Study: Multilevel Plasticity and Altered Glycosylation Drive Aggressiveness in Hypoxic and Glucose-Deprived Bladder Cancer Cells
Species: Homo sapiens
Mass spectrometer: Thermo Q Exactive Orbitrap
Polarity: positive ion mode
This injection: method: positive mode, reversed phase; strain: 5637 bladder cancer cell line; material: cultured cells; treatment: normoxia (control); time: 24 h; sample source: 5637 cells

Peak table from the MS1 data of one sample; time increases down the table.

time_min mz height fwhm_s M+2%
16.84 104.043 9.1e4 37 -
16.84 209.154 7.1e4 8 -
16.84 144.966 6.3e4 13 -
16.86 207.985 7.9e4 54 -
16.86 120.028 7.3e4 15 -
16.86 174.953 7.2e4 13 -
16.90 84.012 7.2e4 19 -
16.92 136.017 2.1e5 57 -
16.92 123.055 8.7e4 56 -
16.92 98.516 7.5e4 9 -
16.92 112.095 6.3e4 17 -
16.94 120.059 9.1e4 50 -
16.94 126.972 8.5e4 12 -
16.94 132.976 7.2e4 36 -
16.94 139.988 7.0e4 6 -
16.96 141.965 1.6e5 11 -
16.96 130.043 8.7e4 17 -
16.96 119.961 7.8e4 31 -
16.98 136.005 1.3e5 36 -
16.98 113.951 1.1e5 33 -
16.98 139.020 8.7e4 15 -
16.98 116.972 7.2e4 23 -
16.98 130.950 7.1e4 5 -
17.01 232.014 7.3e4 36 -
17.01 139.094 6.2e4 14 -
17.01 179.072 6.0e4 10 -
17.03 88.024 9.3e4 55 -
17.03 512.475 8.8e4 32 -
17.03 179.118 6.3e4 9 -
17.05 119.029 7.0e4 28 -
17.07 136.017 2.1e5 33 -
17.07 113.960 1.8e5 28 -
17.07 247.904 6.0e4 6 -
17.09 105.034 8.0e4 74 -
17.11 113.977 1.2e5 36 -
17.11 141.954 7.8e4 9 -
17.11 115.968 6.9e4 8 -
17.13 90.009 2.2e5 60 -
17.13 160.972 1.0e5 47 -
17.13 124.076 8.0e4 28 -
